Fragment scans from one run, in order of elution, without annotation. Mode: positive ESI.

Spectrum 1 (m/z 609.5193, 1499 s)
155.1463 15
225.1751 33
263.2690 20
281.1846 100
293.1625 19
321.1532 38
322.2334 19
355.0758 27
367.2905 15
369.2369 17
553.2983 31
573.3492 22
591.4543 42
592.3615 20

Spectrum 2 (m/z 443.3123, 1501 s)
119.0847 4
133.0636 3
155.1059 4
199.1313 28
200.1340 3
233.1525 7
270.2768 100
271.2803 23
288.2869 5
298.3078 14
359.2557 4
387.2377 12
413.2970 5
425.3367 3

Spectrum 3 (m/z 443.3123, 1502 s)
270.2633 25
271.2430 8
298.2999 4
331.1949 6
359.2706 3
369.2205 3
373.1425 5
386.2809 5
387.2441 100
397.3406 3
407.3351 3
424.4050 5
425.3171 27
426.3302 4

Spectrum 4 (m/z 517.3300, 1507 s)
347.1384 5
348.1414 16
349.1441 16
403.2001 11
404.2036 59
405.2066 100
460.2661 10
461.2698 38
517.3322 5

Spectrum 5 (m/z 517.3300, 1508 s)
403.2203 2
404.2312 7
405.2245 4
459.3264 15
460.3107 100
461.2601 75
461.9304 3

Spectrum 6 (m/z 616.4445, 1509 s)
327.2989 25
328.2733 52
329.2406 45
341.2720 17
515.3522 20
560.3019 21
573.5152 27
580.3953 22
581.4860 30
597.7591 19
598.4584 100
599.3956 61
607.4133 71
608.2006 42

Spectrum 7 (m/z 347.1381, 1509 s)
197.0347 21
215.0450 4
291.0757 100
347.1380 41

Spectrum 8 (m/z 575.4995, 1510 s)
237.1826 16
239.1849 9
263.2010 11
265.1960 18
313.2557 58
319.2336 18
321.2545 6
339.2826 18
341.2734 12
501.4728 8
516.3381 27
519.3770 6
557.4276 12
575.4924 100

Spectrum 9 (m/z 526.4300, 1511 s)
195.1385 3
270.3281 16
271.3089 20
281.1992 2
282.1923 3
507.5178 100
508.4761 16

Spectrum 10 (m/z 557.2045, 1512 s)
183.1070 11
339.9774 10
538.8601 3
540.1214 100

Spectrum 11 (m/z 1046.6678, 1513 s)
272.3277 21
339.3372 22
628.6183 21
684.9372 20
841.7671 22
861.4691 27
925.7071 19
939.6707 19
973.5685 34
990.5212 40
1011.0678 68
1028.8970 100
1029.7521 40
1030.5004 53

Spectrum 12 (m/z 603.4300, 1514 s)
240.1974 18
265.2888 57
289.2717 20
313.2551 42
314.2808 42
319.2569 20
321.3178 19
341.3222 23
345.2599 52
346.2113 100
347.2729 30
529.5248 20
547.3491 23
585.3377 56

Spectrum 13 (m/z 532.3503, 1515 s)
291.2395 3
391.3523 6
418.3351 4
419.2138 3
420.2153 5
474.2939 15
475.3149 28
476.3052 100
477.3018 3
486.3813 4
497.3808 6
513.4776 5
514.4233 18
515.3870 20

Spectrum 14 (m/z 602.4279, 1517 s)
163.0650 16
189.1299 13
239.1477 28
265.1902 15
271.1691 23
289.2230 24
313.2152 81
314.2189 40
319.2275 16
339.2392 20
345.2434 100
346.2228 39
527.4781 16
528.5700 12

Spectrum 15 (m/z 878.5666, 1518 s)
184.0454 14
568.4078 14
594.4194 23
640.5225 15
693.5129 13
712.5542 13
791.3041 9
818.5143 10
822.4641 17
834.5748 12
842.6846 14
843.6023 15
860.5649 100
861.5853 20

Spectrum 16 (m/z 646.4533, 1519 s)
132.0400 94
420.3705 11
437.3562 74
503.3275 14
505.4541 14
566.3785 12
590.3159 49
610.6575 16
611.4581 19
627.8161 25
628.5098 100
629.4220 86
637.2619 16
638.0048 10

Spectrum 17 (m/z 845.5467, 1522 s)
109.0272 9
184.0720 100
189.1617 8
245.2232 7
252.8975 7
261.0354 15
269.2242 40
283.0173 23
287.2339 15
387.2885 8
407.2501 10
505.2301 10
577.6285 7
585.5202 16

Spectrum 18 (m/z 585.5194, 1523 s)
157.0704 8
171.0764 9
203.1273 32
225.1741 11
269.2018 100
271.2182 15
281.2061 26
287.2070 25
297.1246 17
298.2031 23
299.2771 26
353.3069 12
529.3400 13
567.4424 14

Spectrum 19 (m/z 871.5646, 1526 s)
184.0717 37
189.9566 5
233.1525 7
261.0343 9
283.0164 100
313.2495 8
343.2595 8
419.2551 19
475.3142 5
521.2093 5
529.5255 5
563.8648 5
589.5141 16
611.5368 25

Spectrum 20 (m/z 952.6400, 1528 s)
710.3706 10
711.3752 16
749.4250 10
766.4557 34
767.4351 67
804.5099 8
805.5124 25
821.6255 6
822.5897 43
823.5148 100
861.5689 12
878.9229 6
879.5841 14
917.6422 14

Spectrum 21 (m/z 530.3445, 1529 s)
270.2544 4
271.3069 4
389.2384 15
409.3541 3
419.2477 3
456.3265 3
473.2703 35
474.2834 55
475.2648 31
484.3395 3
511.4309 7
512.3851 31
513.3035 100
513.9673 5

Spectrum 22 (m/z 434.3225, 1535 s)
139.1439 2
149.1103 3
151.0945 4
167.0695 2
195.0851 100
212.1502 2
270.2695 2
288.3076 10
377.2600 4
378.1883 26
379.1885 2
416.3354 5
417.2772 9
434.3182 16

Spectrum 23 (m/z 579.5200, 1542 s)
239.1826 10
240.1728 10
241.1700 3
247.1984 3
248.1763 4
265.2100 14
266.1947 19
267.2115 7
321.2426 3
322.2488 5
323.2576 2
505.4834 5
523.3458 3
579.5180 100

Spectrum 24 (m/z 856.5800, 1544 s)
183.9934 19
259.1299 9
280.9594 6
577.5109 16
597.5755 7
599.5334 8
657.4968 9
671.5483 14
715.5782 6
820.6409 19
821.6435 12
837.8641 11
838.5958 100
839.5436 28

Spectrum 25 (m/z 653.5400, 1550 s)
145.0744 11
159.0742 11
169.0823 14
171.0587 14
183.0674 11
185.0875 12
201.1398 11
211.1062 11
267.2284 13
341.3120 88
342.2984 100
343.3009 17
367.2757 15
368.2656 23

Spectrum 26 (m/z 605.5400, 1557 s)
135.0348 4
247.1749 8
248.1903 7
265.2005 37
266.1956 36
267.1914 11
321.2247 8
322.2360 10
323.2444 4
530.4988 8
531.4958 7
549.4221 3
587.4546 3
605.5436 100

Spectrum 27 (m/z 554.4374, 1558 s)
270.2365 19
270.8619 1
288.2665 16
295.1354 1
311.1488 1
326.2475 2
344.2556 27
345.2669 17
372.2295 3
428.2968 3
498.3200 1
536.4499 33
537.5243 3
554.4412 100

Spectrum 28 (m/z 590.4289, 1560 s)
251.2510 3
265.2951 3
270.2974 3
303.2429 7
313.3828 3
314.2447 3
420.2742 5
475.3683 3
476.3344 21
530.4217 8
534.4202 6
555.1400 5
572.4655 14
573.4425 100

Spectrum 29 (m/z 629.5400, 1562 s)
203.1512 4
204.1408 3
269.2062 5
270.2046 7
271.1857 2
341.3091 69
342.2917 100
343.2805 39
344.2416 3
396.3114 2

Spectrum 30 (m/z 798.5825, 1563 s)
184.0853 4
407.2912 3
459.3029 6
460.2952 6
599.4988 42
613.5172 100
614.2393 4
657.5903 5
742.5482 3
780.5508 23
781.5361 4

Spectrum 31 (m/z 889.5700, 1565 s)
341.2482 3
342.2504 3
343.2035 4
344.3002 3
627.5525 19
628.5466 30
629.5214 100
630.1424 4
860.6293 3
871.6109 8

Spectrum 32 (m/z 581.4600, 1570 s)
237.1104 4
270.2771 77
271.2804 34
281.1363 3
337.1985 5
338.2020 3
562.4426 4
563.4457 6
581.4562 100

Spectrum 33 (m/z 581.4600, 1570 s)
270.2797 100
271.2769 33
337.1967 7
338.2140 3
371.0406 4
525.3750 6
562.5034 20
563.4782 17

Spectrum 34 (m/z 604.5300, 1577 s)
163.1089 4
247.2010 7
263.1986 19
264.2033 6
265.2301 37
266.2167 13
267.2168 10
319.2461 21
320.2336 8
321.2555 11
529.6047 8
530.5448 8
586.4450 4
604.5363 100

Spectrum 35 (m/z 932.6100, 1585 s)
286.9616 100
627.5872 26
707.6129 9
735.8608 9
747.4838 17
791.7686 9
876.5994 42
878.8692 11
896.7297 15
897.5368 15
903.6431 47
914.7327 62
915.6543 9
923.7697 8

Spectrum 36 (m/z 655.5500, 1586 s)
159.0394 29
171.0476 34
185.0423 32
199.0768 30
201.0883 34
213.0873 36
267.1928 32
268.1876 29
341.2627 78
342.2555 89
369.2345 68
370.2346 100
599.3273 49
637.4246 35

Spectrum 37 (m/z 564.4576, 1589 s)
270.2478 100
270.8610 7
321.1920 23
382.3320 2
546.4828 53
547.4493 3

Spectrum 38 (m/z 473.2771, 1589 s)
211.0502 5
305.0913 10
327.2270 3
361.1537 52
373.2680 5
417.2155 100
427.3144 13
435.2795 3
473.2802 7

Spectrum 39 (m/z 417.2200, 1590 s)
119.0847 8
120.0879 4
211.0500 17
297.2766 3
305.0912 48
361.1535 100
417.2147 71

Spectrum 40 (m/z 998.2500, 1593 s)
339.9703 7
341.9528 4
622.2063 61
623.2220 31
624.2065 100
640.2079 8
641.2366 5
642.2128 14
981.1625 13

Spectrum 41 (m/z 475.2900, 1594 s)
136.9986 5
155.0095 7
213.0298 4
251.0448 35
269.0916 11
307.1070 91
325.1545 4
328.2285 6
338.2219 4
362.1564 7
363.1685 100
374.2703 5
419.2299 68
428.3172 14

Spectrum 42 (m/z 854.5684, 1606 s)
184.0039 29
259.0729 39
526.2898 11
544.3181 62
628.5905 14
655.5861 89
669.5841 19
794.5092 38
796.5776 11
818.6083 13
819.6292 17
835.7078 13
836.5825 100
837.5688 52

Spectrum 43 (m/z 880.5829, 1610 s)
184.0627 16
570.3591 17
605.5500 10
621.5947 50
651.6481 11
681.6676 13
793.5060 39
807.6536 9
818.8195 9
820.6251 13
844.4931 14
845.6331 11
862.5714 100
863.5263 21

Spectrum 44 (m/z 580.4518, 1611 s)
270.2223 100
270.8329 4
337.1621 10
524.3846 2
547.4681 3
562.4645 31
580.4556 89

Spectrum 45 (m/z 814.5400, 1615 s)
603.5576 5
627.5643 11
628.5982 17
629.5569 100
796.5632 3

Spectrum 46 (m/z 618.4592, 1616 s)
265.2057 63
266.3003 19
279.2135 66
280.1958 21
321.2972 19
335.2413 22
341.2956 16
342.2481 26
343.2430 30
531.3516 57
543.5400 21
583.4510 18
600.4033 100
601.3932 63

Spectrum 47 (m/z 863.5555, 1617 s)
510.4193 14
511.4330 13
539.3309 14
603.5114 28
651.6356 6
652.5651 37
677.5812 9
678.5546 100
807.5117 6
819.7817 10
827.6153 6
834.6143 11
845.6251 57
846.5503 7

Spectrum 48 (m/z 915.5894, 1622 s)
369.4462 13
371.3010 10
563.3531 38
635.4302 26
653.6163 24
654.6898 30
655.6851 100
719.6320 15
843.6020 21
879.5664 9
880.6197 10
886.6732 61
897.6058 69
915.5965 62

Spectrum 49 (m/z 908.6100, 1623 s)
283.0208 21
626.6249 14
628.5618 15
629.5503 12
648.5569 100
650.5100 55
712.5803 25
723.7079 12
817.5413 24
873.5621 45
879.0845 14
879.7009 88
890.6544 91
891.6625 41

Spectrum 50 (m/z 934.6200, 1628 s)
283.0086 8
286.9305 34
287.9521 9
652.5983 9
673.7029 12
674.5645 100
692.7122 12
805.5776 7
878.5714 16
898.6985 8
899.6891 13
905.6437 20
916.6349 78
917.6666 15

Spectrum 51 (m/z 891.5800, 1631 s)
539.3124 6
567.2960 5
611.3436 6
629.6066 20
630.6113 37
631.5850 100
695.6478 5
706.6912 9
819.6642 5
831.6274 10
856.6347 5
862.5971 11
873.5715 48
874.5960 15

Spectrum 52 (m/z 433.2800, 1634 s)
315.2265 4
327.2268 17
363.2029 38
377.2570 2
397.3043 84
433.2807 100

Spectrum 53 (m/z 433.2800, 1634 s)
363.2009 55
377.2101 14
397.3048 100
398.2451 4
415.3083 6
416.2169 3

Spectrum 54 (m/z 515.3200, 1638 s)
270.2772 11
271.2805 2
347.1382 23
361.1533 6
385.1900 4
403.2002 100
417.2155 9
441.2522 8
458.2883 2
459.2616 72
515.3249 13

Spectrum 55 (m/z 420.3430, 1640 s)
177.0661 49
270.2705 100
363.1610 3
364.1724 14
402.3149 7
403.3006 2
420.3379 71

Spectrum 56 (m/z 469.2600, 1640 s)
363.2030 7
397.3045 5
399.1797 22
433.2809 68
469.2572 100

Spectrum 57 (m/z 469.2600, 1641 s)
399.1806 46
413.2387 4
433.2654 100
433.8683 4
451.3393 3

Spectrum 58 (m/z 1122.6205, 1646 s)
289.1146 12
493.3392 3
573.3041 20
741.4440 6
759.5014 7
817.4974 2
857.4640 100
873.4686 4
891.4681 4
909.4431 7
989.5322 13
1007.4710 8
1104.9716 3
1105.6403 21

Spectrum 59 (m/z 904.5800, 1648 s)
602.4333 12
629.6290 20
638.2354 12
644.2493 15
648.6309 15
719.6409 16
746.8399 19
775.9045 19
850.7156 16
861.4232 13
868.6339 24
869.8028 41
886.6727 93
887.8033 100

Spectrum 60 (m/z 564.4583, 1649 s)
270.2371 100
271.2283 4
321.1740 30
382.2212 4
546.4678 54
547.4479 7

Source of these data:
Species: Homo sapiens
Acquired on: LTQ Orbitrap Velos
Preparation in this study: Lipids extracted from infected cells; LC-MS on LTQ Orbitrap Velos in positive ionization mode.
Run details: dose: MOI 5; time: 24 h post-infection; strain: 2B4; method: lipidomics, positive ionization, LTQ Orbitrap Velos; treatment: icSARS-CoV delta ORF6 mutant infection; material: cells
Project: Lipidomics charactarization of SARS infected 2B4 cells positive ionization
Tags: proteomics
Accession: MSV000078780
